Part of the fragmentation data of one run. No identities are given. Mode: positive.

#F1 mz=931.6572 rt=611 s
mass/charge | intensity
:-: | :-:
259.095 | 11
277.104 | 7
305.093 | 11
323.109 | 28
324.114 | 11
871.632 | 8
872.626 | 7
927.718 | 17
927.780 | 6
928.578 | 11
928.685 | 47
929.567 | 6
929.671 | 33
931.653 | 100

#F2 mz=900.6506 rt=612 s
mass/charge | intensity
:-: | :-:
226.948 | 4
832.458 | 5
832.664 | 100
833.665 | 52
834.664 | 15
835.678 | 6
897.677 | 4
897.773 | 3
898.680 | 5
898.745 | 4
900.652 | 7

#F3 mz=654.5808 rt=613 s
mass/charge | intensity
:-: | :-:
265.252 | 2
352.309 | 2
365.353 | 4
369.401 | 3
376.325 | 3
395.386 | 2
588.555 | 2
589.540 | 2
637.562 | 2
651.439 | 2
651.549 | 5
652.507 | 2
652.561 | 5
654.580 | 100

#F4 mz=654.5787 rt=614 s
mass/charge | intensity
:-: | :-:
123.117 | 2
251.250 | 2
339.282 | 3
389.315 | 2
393.352 | 4
395.384 | 2
403.342 | 2
589.471 | 3
591.510 | 4
623.504 | 2
651.556 | 3
652.504 | 5
652.624 | 5
654.581 | 100

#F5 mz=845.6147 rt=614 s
mass/charge | intensity
:-: | :-:
207.104 | 6
235.097 | 8
279.083 | 15
280.090 | 5
297.095 | 25
298.101 | 5
733.491 | 9
785.582 | 9
786.589 | 6
842.643 | 11
843.630 | 8
843.670 | 8
843.815 | 7
845.608 | 100

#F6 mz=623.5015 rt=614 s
mass/charge | intensity
:-: | :-:
264.265 | 35
327.219 | 37
455.977 | 29
475.994 | 31
477.992 | 40
540.001 | 88
558.017 | 24
620.531 | 24
620.613 | 56
621.503 | 24
621.605 | 51
621.833 | 23
621.875 | 25
623.506 | 100

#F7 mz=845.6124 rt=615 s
mass/charge | intensity
:-: | :-:
207.100 | 6
235.093 | 5
279.079 | 7
297.099 | 23
673.454 | 5
733.480 | 9
734.499 | 4
785.584 | 7
786.596 | 4
842.629 | 9
843.661 | 11
843.783 | 4
843.811 | 4
845.611 | 100

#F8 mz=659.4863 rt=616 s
mass/charge | intensity
:-: | :-:
278.254 | 5
278.287 | 12
301.213 | 9
365.338 | 7
367.371 | 5
389.351 | 5
395.402 | 5
591.495 | 100
592.498 | 41
593.497 | 12
656.484 | 4
656.593 | 11
657.532 | 14
657.624 | 12

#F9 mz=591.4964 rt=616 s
mass/charge | intensity
:-: | :-:
236.235 | 9
240.273 | 11
264.271 | 11
308.284 | 11
320.247 | 9
338.347 | 14
571.550 | 10
572.517 | 13
572.579 | 8
573.582 | 17
588.540 | 9
589.493 | 26
589.578 | 10
591.493 | 100

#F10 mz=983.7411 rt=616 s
mass/charge | intensity
:-: | :-:
102.114 | 1
158.113 | 1
176.100 | 1
284.256 | 1
536.256 | 1
849.635 | 1
912.644 | 1
979.740 | 2
979.787 | 1
980.677 | 3
980.737 | 2
981.750 | 3
981.878 | 1
983.732 | 100

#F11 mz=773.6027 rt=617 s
mass/charge | intensity
:-: | :-:
184.070 | 3
341.150 | 4
341.206 | 40
342.195 | 5
373.232 | 23
374.236 | 9
375.238 | 4
405.141 | 2
405.259 | 35
406.262 | 15
407.272 | 3
770.591 | 3
771.537 | 4
773.603 | 100

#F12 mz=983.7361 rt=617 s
mass/charge | intensity
:-: | :-:
191.064 | 1
226.936 | 1
310.286 | 1
362.940 | 1
409.415 | 1
509.409 | 1
549.465 | 1
701.489 | 1
979.757 | 2
980.756 | 2
981.685 | 2
981.754 | 2
981.857 | 1
983.731 | 100

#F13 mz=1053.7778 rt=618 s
mass/charge | intensity
:-: | :-:
147.119 | 1
165.126 | 1
226.958 | 1
309.270 | 4
310.284 | 2
366.290 | 1
388.943 | 1
550.209 | 1
1049.691 | 1
1049.744 | 1
1051.745 | 1
1051.789 | 2
1051.831 | 2
1053.779 | 100

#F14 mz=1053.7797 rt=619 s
mass/charge | intensity
:-: | :-:
136.077 | 1
234.146 | 1
309.279 | 4
310.283 | 2
324.912 | 1
363.245 | 1
419.164 | 1
544.474 | 1
771.514 | 1
1049.828 | 1
1050.926 | 1
1051.769 | 1
1051.824 | 1
1053.776 | 100

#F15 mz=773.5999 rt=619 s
mass/charge | intensity
:-: | :-:
255.155 | 3
341.205 | 34
342.208 | 7
343.217 | 3
373.128 | 2
373.228 | 18
374.232 | 7
405.256 | 51
406.191 | 3
406.260 | 14
770.595 | 3
771.552 | 9
771.603 | 6
773.600 | 100

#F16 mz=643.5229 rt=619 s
mass/charge | intensity
:-: | :-:
264.267 | 9
274.124 | 4
361.255 | 5
363.288 | 7
381.366 | 4
390.304 | 4
624.519 | 6
639.603 | 4
640.562 | 16
640.625 | 6
640.662 | 5
641.365 | 7
641.587 | 79
643.524 | 100

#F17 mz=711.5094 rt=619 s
mass/charge | intensity
:-: | :-:
641.519 | 4
643.364 | 5
643.524 | 100
644.385 | 4
644.531 | 50
645.521 | 12
707.569 | 3
708.565 | 4
708.607 | 4
709.571 | 6
709.657 | 5

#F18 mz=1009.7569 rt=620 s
mass/charge | intensity
:-: | :-:
309.243 | 1
309.282 | 2
310.285 | 2
311.283 | 1
461.233 | 1
806.656 | 1
1005.748 | 1
1006.728 | 1
1007.692 | 1
1007.763 | 1
1007.821 | 1
1009.755 | 100

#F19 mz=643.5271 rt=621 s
mass/charge | intensity
:-: | :-:
264.250 | 6
333.244 | 4
336.326 | 5
359.236 | 4
361.279 | 5
367.379 | 6
623.607 | 5
640.548 | 8
640.612 | 5
641.375 | 4
641.443 | 6
641.501 | 15
641.590 | 52
643.527 | 100

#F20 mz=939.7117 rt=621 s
mass/charge | intensity
:-: | :-:
226.955 | 4
294.932 | 2
328.149 | 2
374.151 | 3
806.619 | 5
806.664 | 4
807.653 | 3
880.670 | 6
936.645 | 3
936.716 | 2
936.766 | 3
937.681 | 3
937.718 | 4
939.708 | 100

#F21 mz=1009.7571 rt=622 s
mass/charge | intensity
:-: | :-:
309.272 | 1
310.280 | 1
461.226 | 1
939.588 | 1
1005.774 | 1
1006.736 | 1
1006.857 | 1
1007.745 | 1
1009.755 | 100

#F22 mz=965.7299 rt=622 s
mass/charge | intensity
:-: | :-:
226.940 | 1
309.274 | 2
310.279 | 2
832.665 | 3
899.717 | 1
901.667 | 1
961.810 | 1
962.712 | 1
962.844 | 1
963.623 | 1
963.709 | 2
963.737 | 2
963.814 | 1
965.728 | 100

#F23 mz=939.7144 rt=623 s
mass/charge | intensity
:-: | :-:
226.951 | 18
275.221 | 3
283.267 | 5
310.280 | 5
374.159 | 5
375.161 | 6
392.146 | 6
392.180 | 6
806.654 | 10
935.673 | 4
936.830 | 4
937.686 | 13
937.776 | 6
939.714 | 100

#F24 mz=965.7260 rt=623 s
mass/charge | intensity
:-: | :-:
309.271 | 1
310.268 | 1
832.667 | 1
833.662 | 1
961.742 | 1
962.799 | 1
963.683 | 1
963.758 | 1
965.724 | 100

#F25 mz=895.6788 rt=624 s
mass/charge | intensity
:-: | :-:
158.963 | 2
290.202 | 3
293.238 | 2
309.270 | 3
613.404 | 2
643.343 | 3
824.644 | 5
829.607 | 2
832.660 | 7
891.712 | 3
892.683 | 4
892.767 | 5
893.664 | 6
895.678 | 100

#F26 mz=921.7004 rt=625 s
mass/charge | intensity
:-: | :-:
309.264 | 1
311.290 | 1
486.335 | 1
617.499 | 1
917.691 | 1
918.557 | 1
918.623 | 1
918.668 | 1
918.786 | 1
918.863 | 1
919.690 | 2
919.765 | 2
919.860 | 1
921.701 | 100

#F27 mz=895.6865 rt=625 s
mass/charge | intensity
:-: | :-:
151.065 | 3
264.239 | 3
363.258 | 4
413.339 | 3
640.456 | 4
824.424 | 3
824.666 | 4
825.663 | 3
832.689 | 4
891.680 | 4
892.655 | 3
893.670 | 10
893.818 | 6
895.681 | 100

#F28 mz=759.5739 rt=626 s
mass/charge | intensity
:-: | :-:
184.070 | 10
359.216 | 6
423.201 | 2
535.316 | 4
536.331 | 2
620.524 | 2
647.448 | 25
648.455 | 8
649.457 | 2
693.548 | 2
756.539 | 2
756.596 | 2
757.584 | 4
759.572 | 100

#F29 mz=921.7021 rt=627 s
mass/charge | intensity
:-: | :-:
309.278 | 1
310.285 | 1
917.712 | 1
917.784 | 1
919.681 | 1
921.701 | 100

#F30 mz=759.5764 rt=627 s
mass/charge | intensity
:-: | :-:
184.072 | 7
359.220 | 2
423.197 | 2
535.330 | 5
536.322 | 2
647.361 | 3
647.447 | 19
648.446 | 5
649.449 | 2
695.561 | 1
756.592 | 1
757.555 | 4
757.602 | 4
759.576 | 100

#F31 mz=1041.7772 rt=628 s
mass/charge | intensity
:-: | :-:
226.937 | 4
226.962 | 3
415.173 | 3
834.642 | 3
834.675 | 4
857.663 | 3
1023.441 | 3
1038.803 | 3
1039.755 | 9
1039.872 | 4
1041.784 | 100

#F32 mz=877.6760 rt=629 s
mass/charge | intensity
:-: | :-:
158.965 | 2
216.924 | 2
226.950 | 3
593.416 | 2
806.657 | 5
807.580 | 1
807.648 | 5
808.612 | 1
808.667 | 2
809.645 | 2
874.689 | 3
875.695 | 4
875.807 | 1
877.675 | 100

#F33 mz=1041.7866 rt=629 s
mass/charge | intensity
:-: | :-:
226.925 | 3
226.949 | 6
275.205 | 4
365.120 | 3
458.338 | 3
834.696 | 4
836.655 | 3
837.692 | 3
985.690 | 3
1037.776 | 3
1038.796 | 5
1039.732 | 4
1039.822 | 3
1041.786 | 100

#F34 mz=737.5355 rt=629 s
mass/charge | intensity
:-: | :-:
181.057 | 6
184.073 | 13
253.068 | 11
601.514 | 15
669.418 | 15
669.543 | 100
670.379 | 7
670.419 | 5
670.534 | 42
671.540 | 18
734.533 | 7
734.621 | 7
735.486 | 6
735.612 | 6

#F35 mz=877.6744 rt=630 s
mass/charge | intensity
:-: | :-:
226.951 | 2
806.583 | 1
806.661 | 2
807.527 | 1
807.661 | 1
808.515 | 1
808.653 | 3
809.663 | 1
810.647 | 1
874.683 | 2
874.761 | 1
875.650 | 2
875.806 | 1
877.672 | 100

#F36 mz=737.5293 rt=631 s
mass/charge | intensity
:-: | :-:
184.072 | 10
226.934 | 5
339.279 | 5
499.196 | 5
601.532 | 10
602.530 | 9
605.517 | 7
668.585 | 6
669.350 | 6
669.543 | 100
670.546 | 71
671.545 | 11
672.566 | 7
734.564 | 6

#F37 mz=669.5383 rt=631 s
mass/charge | intensity
:-: | :-:
264.265 | 4
265.275 | 6
282.276 | 4
339.304 | 5
599.503 | 4
601.507 | 26
602.507 | 21
603.535 | 4
603.570 | 4
605.480 | 5
605.521 | 6
666.542 | 5
667.418 | 6
667.606 | 100

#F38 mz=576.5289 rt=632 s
mass/charge | intensity
:-: | :-:
95.076 | 4
509.461 | 4
556.585 | 4
557.554 | 6
573.481 | 14
574.465 | 11
574.516 | 9
576.532 | 100

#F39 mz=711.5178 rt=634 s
mass/charge | intensity
:-: | :-:
642.578 | 100
643.432 | 5
643.531 | 44
643.582 | 43
644.535 | 17
709.550 | 4
709.609 | 4

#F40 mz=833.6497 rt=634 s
mass/charge | intensity
:-: | :-:
158.961 | 3
184.072 | 4
669.541 | 2
695.542 | 4
696.574 | 5
829.591 | 3
829.669 | 3
830.617 | 3
830.664 | 3
831.563 | 3
831.634 | 6
831.772 | 4
831.824 | 4
833.651 | 100

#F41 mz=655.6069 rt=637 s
mass/charge | intensity
:-: | :-:
107.083 | 1
341.349 | 2
342.356 | 1
369.368 | 1
395.393 | 2
589.514 | 1
591.499 | 1
607.626 | 1
652.546 | 4
652.591 | 2
653.450 | 1
653.564 | 9
653.653 | 1
655.607 | 100

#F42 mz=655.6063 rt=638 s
mass/charge | intensity
:-: | :-:
341.331 | 1
342.349 | 1
367.371 | 2
369.380 | 1
392.342 | 1
395.393 | 1
589.478 | 1
589.521 | 1
591.494 | 1
607.608 | 1
651.003 | 1
653.460 | 1
653.546 | 3
655.606 | 100

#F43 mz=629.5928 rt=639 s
mass/charge | intensity
:-: | :-:
252.265 | 4
261.099 | 3
264.197 | 2
264.267 | 26
265.272 | 4
282.277 | 7
341.347 | 2
369.382 | 3
568.549 | 2
614.453 | 2
626.531 | 4
626.588 | 4
627.534 | 14
629.594 | 100

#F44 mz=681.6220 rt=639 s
mass/charge | intensity
:-: | :-:
341.342 | 2
367.351 | 4
368.363 | 4
369.355 | 3
369.386 | 6
395.400 | 2
616.563 | 5
617.518 | 6
617.562 | 3
633.624 | 4
634.632 | 3
678.569 | 4
679.570 | 5
681.622 | 100

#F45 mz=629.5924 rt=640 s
mass/charge | intensity
:-: | :-:
252.269 | 3
264.267 | 26
265.273 | 6
282.279 | 4
367.364 | 3
369.383 | 2
563.497 | 4
564.509 | 3
626.516 | 5
626.575 | 3
627.474 | 4
627.529 | 12
627.584 | 7
629.593 | 100

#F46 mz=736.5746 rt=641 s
mass/charge | intensity
:-: | :-:
668.593 | 100
669.592 | 43
670.545 | 10
670.596 | 12
733.581 | 4
734.562 | 5
736.583 | 4

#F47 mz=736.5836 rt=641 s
mass/charge | intensity
:-: | :-:
668.389 | 3
668.462 | 6
668.593 | 100
669.447 | 4
669.546 | 23
669.596 | 42
670.547 | 6
670.601 | 8
733.563 | 4

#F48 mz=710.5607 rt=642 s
mass/charge | intensity
:-: | :-:
576.496 | 3
642.367 | 6
642.575 | 100
643.573 | 42
644.352 | 3
644.496 | 12
644.581 | 11
645.521 | 4
645.601 | 4
707.548 | 5
707.608 | 6
708.562 | 3
708.602 | 5
708.654 | 4

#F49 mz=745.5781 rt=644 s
mass/charge | intensity
:-: | :-:
109.100 | 50
169.049 | 47
184.073 | 60
375.212 | 69
377.225 | 100
379.229 | 58
606.522 | 51
677.548 | 42
679.555 | 49
709.379 | 43
742.654 | 43
743.523 | 56
743.588 | 63
743.659 | 71

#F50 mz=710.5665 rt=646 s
mass/charge | intensity
:-: | :-:
343.172 | 6
551.350 | 6
642.582 | 100
643.540 | 59
643.572 | 56
644.496 | 7
644.531 | 10
644.591 | 19
645.531 | 9
707.504 | 9
707.641 | 75
708.556 | 18
708.648 | 54
710.574 | 11

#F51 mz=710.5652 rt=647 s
mass/charge | intensity
:-: | :-:
158.963 | 6
345.239 | 5
642.576 | 100
643.411 | 7
643.458 | 10
643.520 | 24
643.579 | 50
644.531 | 11
644.589 | 10
645.542 | 6
707.643 | 65
708.470 | 6
708.586 | 14
708.647 | 39

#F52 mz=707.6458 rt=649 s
mass/charge | intensity
:-: | :-:
161.128 | 6
184.074 | 45
185.080 | 7
367.367 | 11
395.390 | 10
642.483 | 17
642.578 | 100
643.463 | 8
643.527 | 19
643.582 | 33
659.640 | 7
704.570 | 7
705.565 | 12
707.643 | 89

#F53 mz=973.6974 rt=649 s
mass/charge | intensity
:-: | :-:
158.962 | 22
164.920 | 7
216.922 | 8
226.910 | 9
226.950 | 41
305.099 | 9
351.107 | 14
362.934 | 8
969.781 | 10
970.685 | 19
970.738 | 36
971.667 | 12
971.729 | 29
973.686 | 100

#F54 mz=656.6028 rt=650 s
mass/charge | intensity
:-: | :-:
201.135 | 2
216.126 | 2
289.144 | 2
369.390 | 2
389.316 | 2
405.341 | 2
589.468 | 3
589.496 | 5
589.532 | 4
653.499 | 2
653.565 | 4
654.495 | 2
654.560 | 8
656.594 | 100

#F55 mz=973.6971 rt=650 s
mass/charge | intensity
:-: | :-:
158.960 | 16
226.951 | 45
351.090 | 17
351.117 | 12
837.604 | 7
838.677 | 8
913.674 | 13
914.684 | 10
969.719 | 9
970.727 | 28
971.614 | 8
971.736 | 28
971.803 | 13
973.694 | 100

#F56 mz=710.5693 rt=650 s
mass/charge | intensity
:-: | :-:
343.182 | 5
575.519 | 4
642.580 | 100
643.441 | 5
643.578 | 39
644.515 | 6
644.566 | 6
645.457 | 7
645.529 | 17
645.599 | 6
646.530 | 5
707.488 | 7
707.643 | 59
708.641 | 41

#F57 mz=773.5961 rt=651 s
mass/charge | intensity
:-: | :-:
135.005 | 11
225.099 | 8
226.926 | 11
226.948 | 17
341.209 | 43
342.217 | 11
373.220 | 13
374.240 | 9
405.252 | 38
642.574 | 24
769.662 | 10
771.451 | 9
771.581 | 21
773.607 | 100

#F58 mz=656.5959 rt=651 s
mass/charge | intensity
:-: | :-:
235.169 | 1
339.296 | 2
359.269 | 2
367.366 | 2
389.360 | 1
391.312 | 2
405.345 | 2
589.525 | 3
639.535 | 2
653.512 | 2
653.589 | 2
654.517 | 2
654.570 | 5
656.595 | 100

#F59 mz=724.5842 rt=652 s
mass/charge | intensity
:-: | :-:
146.977 | 6
359.193 | 7
542.425 | 6
542.485 | 15
656.502 | 14
656.597 | 100
657.599 | 48
658.580 | 6
658.615 | 9
659.537 | 9
666.478 | 6
667.495 | 9
685.439 | 13
722.688 | 7

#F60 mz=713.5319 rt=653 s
mass/charge | intensity
:-: | :-:
301.202 | 4
327.232 | 8
369.359 | 6
419.417 | 5
642.574 | 33
643.583 | 24
644.551 | 8
645.417 | 7
645.542 | 100
646.549 | 46
647.546 | 10
710.573 | 4
710.617 | 8
711.699 | 4

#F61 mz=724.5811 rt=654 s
mass/charge | intensity
:-: | :-:
146.984 | 6
359.220 | 17
542.464 | 6
542.493 | 8
543.497 | 4
654.548 | 4
656.599 | 100
657.589 | 51
658.583 | 15
659.540 | 6
666.493 | 9
685.428 | 15
686.438 | 8
722.539 | 4

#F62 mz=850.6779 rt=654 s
mass/charge | intensity
:-: | :-:
158.963 | 32
226.949 | 27
645.546 | 13
646.500 | 4
783.567 | 7
785.642 | 5
846.827 | 9
847.618 | 4
847.658 | 5
847.835 | 5
848.607 | 4
848.701 | 10
848.992 | 5
850.669 | 100

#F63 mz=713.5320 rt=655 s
mass/charge | intensity
:-: | :-:
642.579 | 16
643.529 | 5
643.595 | 8
644.551 | 5
644.593 | 5
645.541 | 100
646.538 | 35
647.471 | 5
647.546 | 12
711.569 | 4
711.631 | 5

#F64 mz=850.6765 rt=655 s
mass/charge | intensity
:-: | :-:
158.964 | 36
226.944 | 28
571.377 | 4
599.432 | 5
645.537 | 14
646.546 | 7
723.498 | 4
782.587 | 6
783.569 | 7
783.638 | 4
846.852 | 7
847.814 | 9
848.692 | 6
850.676 | 100

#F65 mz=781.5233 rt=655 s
mass/charge | intensity
:-: | :-:
146.984 | 11
599.493 | 6
642.578 | 18
643.535 | 11
643.574 | 9
644.587 | 11
645.542 | 100
646.545 | 41
647.547 | 11
777.599 | 6
778.589 | 5
779.659 | 7
779.736 | 10
779.787 | 21

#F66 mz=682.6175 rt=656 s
mass/charge | intensity
:-: | :-:
96.070 | 3
278.285 | 5
388.300 | 3
615.470 | 2
615.512 | 4
615.570 | 2
619.527 | 3
648.534 | 3
679.470 | 3
679.524 | 3
679.578 | 6
680.549 | 9
680.594 | 5
682.609 | 100

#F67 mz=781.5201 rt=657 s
mass/charge | intensity
:-: | :-:
146.981 | 7
184.075 | 6
599.511 | 5
642.562 | 7
642.599 | 9
643.593 | 5
644.579 | 6
645.440 | 8
645.541 | 100
646.548 | 38
647.556 | 10
777.756 | 5
779.655 | 6
779.773 | 20

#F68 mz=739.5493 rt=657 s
mass/charge | intensity
:-: | :-:
668.594 | 25
669.601 | 17
670.500 | 5
670.553 | 6
670.615 | 4
671.378 | 4
671.415 | 6
671.562 | 100
672.426 | 4
672.564 | 54
673.555 | 12
735.751 | 4
737.580 | 5
737.615 | 5

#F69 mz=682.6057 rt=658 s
mass/charge | intensity
:-: | :-:
278.271 | 3
279.279 | 4
317.201 | 2
385.304 | 2
401.248 | 2
410.907 | 2
615.523 | 2
616.563 | 2
617.592 | 2
679.470 | 3
679.525 | 3
679.572 | 6
680.570 | 9
682.610 | 100

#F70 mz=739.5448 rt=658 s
mass/charge | intensity
:-: | :-:
146.987 | 5
327.223 | 9
668.581 | 11
669.586 | 12
670.609 | 6
671.357 | 7
671.434 | 9
671.553 | 100
672.565 | 56
673.556 | 9
673.596 | 10
735.567 | 8
736.593 | 4
737.650 | 4

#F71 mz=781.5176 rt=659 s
mass/charge | intensity
:-: | :-:
146.978 | 14
599.494 | 7
600.495 | 8
642.583 | 8
644.587 | 7
644.615 | 9
645.453 | 12
645.543 | 100
646.555 | 39
647.555 | 16
723.487 | 7
779.629 | 10
779.738 | 28
779.779 | 28

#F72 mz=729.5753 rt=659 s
mass/charge | intensity
:-: | :-:
343.215 | 33
359.149 | 15
359.215 | 100
360.206 | 18
361.221 | 17
365.194 | 36
658.615 | 17
662.604 | 14
685.431 | 23
686.414 | 15
727.472 | 18
727.549 | 33
727.634 | 16
729.575 | 62

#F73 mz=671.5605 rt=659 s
mass/charge | intensity
:-: | :-:
178.088 | 5
226.946 | 7
238.134 | 8
359.307 | 8
603.509 | 5
641.634 | 6
668.419 | 9
668.500 | 12
668.602 | 74
669.494 | 14
669.625 | 100
671.564 | 48

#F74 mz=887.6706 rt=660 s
mass/charge | intensity
:-: | :-:
158.961 | 14
226.951 | 27
413.302 | 8
775.543 | 10
776.533 | 12
820.669 | 12
822.668 | 7
883.696 | 13
884.648 | 9
884.710 | 17
884.817 | 12
885.679 | 24
885.845 | 14
887.665 | 100

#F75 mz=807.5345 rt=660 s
mass/charge | intensity
:-: | :-:
184.047 | 7
184.069 | 9
264.258 | 6
319.224 | 6
671.413 | 4
671.555 | 100
672.462 | 11
672.502 | 10
672.560 | 43
673.578 | 5
804.785 | 5
805.602 | 5
805.674 | 9
805.794 | 17

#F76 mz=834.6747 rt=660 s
mass/charge | intensity
:-: | :-:
158.958 | 4
226.951 | 6
264.271 | 4
308.291 | 4
697.567 | 7
698.570 | 4
768.596 | 4
831.621 | 6
831.667 | 7
831.800 | 4
832.632 | 9
832.769 | 4
832.844 | 9
834.675 | 100

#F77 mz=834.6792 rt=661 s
mass/charge | intensity
:-: | :-:
158.961 | 2
184.071 | 5
264.269 | 4
603.416 | 2
697.565 | 12
698.555 | 3
830.661 | 4
831.612 | 4
831.792 | 3
832.567 | 4
832.662 | 7
832.755 | 3
832.824 | 5
834.681 | 100

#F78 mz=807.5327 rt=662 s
mass/charge | intensity
:-: | :-:
264.268 | 8
668.534 | 11
668.576 | 8
668.605 | 12
669.588 | 9
671.400 | 10
671.470 | 15
671.567 | 100
672.556 | 45
673.567 | 17
803.631 | 9
805.604 | 21
805.717 | 12
805.783 | 38

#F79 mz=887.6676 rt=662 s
mass/charge | intensity
:-: | :-:
158.962 | 19
226.949 | 25
682.618 | 10
775.528 | 17
776.514 | 6
820.677 | 7
883.651 | 12
883.726 | 11
884.523 | 6
884.675 | 12
885.679 | 29
885.772 | 7
885.810 | 6
887.664 | 100

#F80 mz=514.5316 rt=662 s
mass/charge | intensity
:-: | :-:
104.967 | 4
158.954 | 4
165.164 | 4
172.979 | 3
177.011 | 4
194.965 | 3
256.249 | 9
274.278 | 5
283.256 | 11
449.194 | 6
511.507 | 9
512.417 | 5
512.508 | 8
514.532 | 100

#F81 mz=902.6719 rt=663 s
mass/charge | intensity
:-: | :-:
158.960 | 16
226.954 | 26
352.217 | 5
834.425 | 5
834.516 | 6
834.680 | 100
835.521 | 5
835.581 | 9
835.686 | 53
836.696 | 22
837.653 | 5
899.704 | 13
900.699 | 5
900.751 | 6

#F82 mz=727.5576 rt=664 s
mass/charge | intensity
:-: | :-:
146.981 | 14
343.222 | 23
357.172 | 18
359.217 | 100
360.219 | 23
542.493 | 28
656.534 | 19
656.591 | 40
657.600 | 41
666.497 | 14
685.437 | 30
686.436 | 12
725.535 | 12
727.561 | 61

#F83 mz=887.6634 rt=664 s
mass/charge | intensity
:-: | :-:
158.960 | 10
226.919 | 4
226.952 | 9
775.424 | 3
775.493 | 4
775.546 | 14
776.555 | 4
821.672 | 3
883.711 | 7
884.626 | 3
884.704 | 9
885.717 | 13
885.837 | 4
887.664 | 100

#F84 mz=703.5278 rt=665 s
mass/charge | intensity
:-: | :-:
184.072 | 31
226.944 | 5
335.180 | 100
336.184 | 23
369.352 | 4
700.506 | 3
701.629 | 3
703.529 | 39

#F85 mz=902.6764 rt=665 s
mass/charge | intensity
:-: | :-:
158.963 | 9
226.951 | 9
291.214 | 3
367.257 | 5
603.492 | 4
834.485 | 5
834.528 | 6
834.685 | 100
834.783 | 4
835.690 | 47
836.696 | 14
837.646 | 4
899.681 | 8
900.700 | 7

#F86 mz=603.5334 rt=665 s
mass/charge | intensity
:-: | :-:
95.082 | 5
222.231 | 5
238.142 | 7
264.272 | 8
569.545 | 5
571.571 | 5
584.571 | 11
586.596 | 9
601.458 | 9
601.501 | 13
601.608 | 8
603.533 | 100

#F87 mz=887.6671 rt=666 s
mass/charge | intensity
:-: | :-:
146.980 | 2
158.965 | 3
226.950 | 5
659.506 | 2
661.487 | 2
682.617 | 2
775.535 | 9
776.556 | 4
821.617 | 2
822.671 | 2
883.692 | 6
884.704 | 5
885.652 | 9
887.663 | 100

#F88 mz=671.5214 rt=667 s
mass/charge | intensity
:-: | :-:
151.085 | 6
391.379 | 5
601.517 | 7
602.517 | 11
603.230 | 5
603.399 | 6
603.530 | 100
603.661 | 6
604.537 | 42
605.531 | 15
668.598 | 19
669.455 | 9
669.564 | 15
669.622 | 58

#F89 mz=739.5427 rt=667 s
mass/charge | intensity
:-: | :-:
369.330 | 10
429.369 | 5
603.519 | 25
604.482 | 9
604.544 | 15
656.579 | 6
669.590 | 6
670.607 | 8
671.560 | 100
672.568 | 43
673.571 | 10
735.617 | 6
737.623 | 8
737.722 | 6

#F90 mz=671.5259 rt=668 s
mass/charge | intensity
:-: | :-:
163.124 | 5
360.283 | 6
361.270 | 5
603.389 | 6
603.537 | 100
604.452 | 6
604.530 | 40
605.518 | 7
668.588 | 17
669.317 | 7
669.506 | 8
669.618 | 55

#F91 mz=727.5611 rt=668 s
mass/charge | intensity
:-: | :-:
146.979 | 19
343.225 | 22
359.219 | 100
360.224 | 32
542.490 | 26
543.495 | 13
656.556 | 21
657.593 | 13
659.557 | 13
685.407 | 21
685.437 | 22
686.415 | 18
725.551 | 13
727.564 | 48

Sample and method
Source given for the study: animalia
Instrument: maXis
Preparation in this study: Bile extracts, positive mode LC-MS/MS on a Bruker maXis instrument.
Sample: method: positive mode LC-MS/MS, maXis; material: intestine
Study: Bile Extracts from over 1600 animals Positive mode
